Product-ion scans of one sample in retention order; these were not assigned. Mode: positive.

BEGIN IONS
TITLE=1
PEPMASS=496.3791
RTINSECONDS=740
120.0890 6
134.0927 5
172.0778 13
173.0815 8
201.1161 53
212.1018 5
216.1392 100
217.1400 13
247.1062 6
488.8116 5
493.3742 7
494.5172 6
494.5603 25
496.3834 22
END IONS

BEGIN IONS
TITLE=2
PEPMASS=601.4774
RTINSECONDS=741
101.0697 5
213.1188 6
264.2235 6
308.1809 7
350.1529 6
355.2469 5
404.0745 5
459.8277 7
502.3374 5
598.4484 5
598.4693 6
599.3966 8
599.4653 74
601.4825 100
END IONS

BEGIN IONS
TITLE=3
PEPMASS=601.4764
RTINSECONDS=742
252.2704 5
259.1554 5
295.2196 7
320.1670 5
320.2158 5
322.2403 6
355.2541 7
361.2071 4
463.2371 5
581.4436 5
598.4510 9
599.4684 75
599.5873 7
601.4786 100
END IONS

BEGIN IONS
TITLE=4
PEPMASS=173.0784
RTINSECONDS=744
110.0985 18
116.9461 8
130.0591 38
131.0592 11
173.0804 100
END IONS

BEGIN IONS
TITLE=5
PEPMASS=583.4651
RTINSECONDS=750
188.1180 3
195.1160 4
208.8157 5
262.8483 3
381.2090 3
382.0728 3
423.3631 3
435.3395 4
483.3809 5
540.3250 3
580.4462 6
581.3473 3
581.4418 7
583.4694 100
END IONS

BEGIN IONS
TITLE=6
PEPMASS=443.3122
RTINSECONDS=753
97.0657 8
104.9914 26
137.1293 9
178.1647 11
219.1428 9
221.1519 8
261.2664 13
351.2176 10
383.2524 10
441.2867 10
441.3307 27
441.3712 18
441.7618 10
443.3104 100
END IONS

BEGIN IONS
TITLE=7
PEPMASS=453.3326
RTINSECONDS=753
143.0261 24
174.1862 15
187.0358 100
188.0428 24
230.1731 13
248.1632 20
339.1612 15
350.2678 24
432.2188 12
449.5152 12
451.0158 14
451.1999 19
451.3177 28
451.3979 32
END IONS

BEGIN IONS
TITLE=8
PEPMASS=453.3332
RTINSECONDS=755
116.1031 5
127.0158 4
155.0115 4
155.0851 5
181.1259 4
185.9222 4
187.0395 27
188.0419 4
205.0505 5
436.3568 4
450.7485 5
451.3249 4
451.3583 5
453.3342 100
END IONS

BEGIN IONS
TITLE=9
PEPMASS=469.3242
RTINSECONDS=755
86.0585 8
104.9916 24
114.0529 10
207.9638 8
216.1013 6
216.1348 6
242.1085 5
243.2323 6
466.3843 7
466.5321 58
467.3676 7
467.4349 6
467.5384 22
469.3257 100
END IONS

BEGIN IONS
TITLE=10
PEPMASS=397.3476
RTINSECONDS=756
91.0575 12
97.0648 15
109.0655 15
123.1183 10
151.1475 11
158.1184 11
161.1197 9
188.2021 10
216.1721 10
225.1656 9
379.3179 14
395.2976 12
395.3479 9
397.3435 100
END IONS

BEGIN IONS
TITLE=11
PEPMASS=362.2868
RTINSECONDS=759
85.1005 9
91.0528 6
99.1167 7
106.0659 100
107.0676 31
158.1113 4
171.1179 6
192.9100 4
225.1054 4
291.2089 5
316.6973 5
345.2050 5
360.1798 4
362.2892 15
END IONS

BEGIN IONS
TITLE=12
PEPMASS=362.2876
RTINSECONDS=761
106.0637 100
107.0689 10
122.9764 4
167.1177 5
185.8950 6
189.9012 7
195.1208 4
197.1052 5
202.0399 4
268.2741 9
319.1535 4
329.3094 5
343.1823 5
362.2872 11
END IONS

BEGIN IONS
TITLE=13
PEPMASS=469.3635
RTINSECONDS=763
90.9780 6
163.1347 8
172.0740 9
173.0844 8
186.0900 8
201.1143 23
202.1219 10
216.1379 100
218.1588 6
466.3171 6
466.4141 6
466.5304 26
467.5304 9
469.3631 92
END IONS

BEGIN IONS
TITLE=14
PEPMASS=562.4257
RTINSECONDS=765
280.0947 5
294.1154 8
295.1148 9
308.1254 22
336.1554 4
364.1911 6
393.2353 4
406.2408 7
420.2499 4
547.3980 6
559.1306 5
559.5247 6
560.1292 7
562.4266 100
END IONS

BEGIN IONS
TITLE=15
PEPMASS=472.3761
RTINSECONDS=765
99.0397 5
165.0482 5
172.0812 7
173.0842 6
187.0937 5
201.1142 32
202.1185 5
203.1179 5
207.0952 8
216.1373 100
217.1438 16
321.0533 5
469.3696 23
470.3638 18
END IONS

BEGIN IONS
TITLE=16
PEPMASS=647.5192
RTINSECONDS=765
112.9549 5
142.9425 5
213.9300 4
264.8570 4
363.2542 7
373.2743 4
455.3107 5
629.4930 4
630.4818 6
644.4937 14
645.4293 6
645.5062 76
645.9059 4
647.5197 100
END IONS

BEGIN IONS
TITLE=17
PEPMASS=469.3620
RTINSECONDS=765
173.0786 8
188.1087 9
201.1127 20
216.1380 69
260.0780 6
336.1394 6
397.2402 8
425.3456 6
466.5346 30
467.2621 8
467.3634 6
467.5243 11
467.7631 7
469.3640 100
END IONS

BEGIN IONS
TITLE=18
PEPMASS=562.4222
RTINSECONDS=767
294.1153 17
308.1269 22
406.2477 7
462.3170 7
542.4940 11
543.4899 9
546.3910 8
548.4024 19
559.4774 9
559.5183 23
560.1294 8
560.3255 9
560.5127 12
562.4224 100
END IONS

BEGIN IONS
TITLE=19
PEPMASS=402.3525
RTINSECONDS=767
124.0518 8
125.1285 6
136.0529 13
137.0583 33
138.0641 37
163.0825 7
177.0940 13
191.1081 6
232.0983 7
236.1638 7
314.1854 8
359.1625 8
400.2694 7
402.3514 100
END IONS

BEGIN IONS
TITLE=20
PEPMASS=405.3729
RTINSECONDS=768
85.0997 4
109.1023 7
111.0414 5
136.0533 4
137.0596 14
138.0657 4
141.1692 7
178.0996 7
191.1716 5
205.1906 7
241.2532 4
402.3622 8
403.3526 24
405.3753 100
END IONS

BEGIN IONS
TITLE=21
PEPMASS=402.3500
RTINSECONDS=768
124.0443 8
135.0890 9
136.0515 23
137.0402 8
137.0615 35
138.0679 38
163.0775 10
177.0475 8
177.0900 16
191.1053 13
206.1271 9
341.1956 10
385.1152 8
402.3480 100
END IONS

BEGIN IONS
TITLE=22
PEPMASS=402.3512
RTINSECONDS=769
115.9634 10
137.0578 43
147.0488 15
175.0221 11
177.0902 37
178.1037 9
211.1028 9
249.1236 10
279.0515 9
333.1514 10
335.3207 9
400.2763 12
400.3195 9
402.3481 100
END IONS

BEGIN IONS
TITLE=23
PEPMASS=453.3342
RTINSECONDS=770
109.1061 1
119.0005 1
187.0367 46
188.0402 7
189.0344 1
200.1950 1
205.0481 5
217.8405 1
228.0680 1
237.1198 2
316.8532 1
393.1338 1
451.3594 3
453.3333 100
END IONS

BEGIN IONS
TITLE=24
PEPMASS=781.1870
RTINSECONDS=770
101.0718 3
149.0414 4
184.0740 13
201.1620 4
239.0901 3
285.0125 4
357.0615 8
372.1035 4
496.2244 3
681.0398 4
777.5499 4
777.6068 4
779.5605 7
781.1871 100
END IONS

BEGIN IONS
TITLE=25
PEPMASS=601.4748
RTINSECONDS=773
166.1302 10
195.1114 9
226.2176 10
265.9010 13
348.1503 11
348.2589 14
446.2008 11
558.2527 10
590.2841 10
598.4509 16
599.2101 9
599.4065 14
599.4657 52
601.4755 100
END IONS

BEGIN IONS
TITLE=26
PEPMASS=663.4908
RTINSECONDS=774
217.1464 5
347.2590 8
369.2419 6
387.2506 7
421.2628 7
523.4707 17
524.4667 6
552.5615 5
576.4590 7
645.4979 5
660.5255 10
661.4532 7
661.5103 7
663.4863 100
END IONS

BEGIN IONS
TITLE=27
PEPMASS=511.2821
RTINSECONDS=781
84.0806 13
101.0692 11
142.9379 100
235.1328 11
264.2741 10
281.2958 12
283.2881 15
381.1907 10
466.8466 13
474.4690 10
490.4984 10
492.4765 31
508.5788 18
509.5713 11
END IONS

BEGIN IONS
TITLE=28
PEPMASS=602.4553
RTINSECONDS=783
80.9491 9
173.0876 12
203.9715 11
294.1452 14
321.1364 9
322.1410 30
348.1663 11
503.3400 9
528.2972 9
572.4139 11
599.4639 24
599.5374 12
600.4596 12
602.4564 100
END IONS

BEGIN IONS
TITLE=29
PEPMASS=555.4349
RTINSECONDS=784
97.1032 4
142.9390 28
264.2664 6
276.1306 5
395.9646 4
452.3501 7
452.3829 4
511.2884 5
512.2944 5
521.5232 4
536.4965 4
537.5186 5
538.5136 10
555.4380 100
END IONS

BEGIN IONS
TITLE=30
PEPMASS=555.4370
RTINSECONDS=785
142.9387 15
160.9529 3
276.1342 13
277.1495 3
387.2192 3
452.3705 4
453.3541 4
511.2841 8
512.3077 4
513.2905 8
520.5178 5
538.5229 9
553.3311 5
555.4358 100
END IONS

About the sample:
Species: Mus musculus
Mass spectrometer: maXis
Study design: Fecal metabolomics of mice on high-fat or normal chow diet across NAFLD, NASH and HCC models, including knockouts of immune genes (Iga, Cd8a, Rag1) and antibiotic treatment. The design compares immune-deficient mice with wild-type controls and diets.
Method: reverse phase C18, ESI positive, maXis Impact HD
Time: 4 months
Extract: ethanol-water (9:1)
Treatment: normal chow diet
Material: feces
Strain: FVB
Antibiotics: none
Health: no IgA
Title: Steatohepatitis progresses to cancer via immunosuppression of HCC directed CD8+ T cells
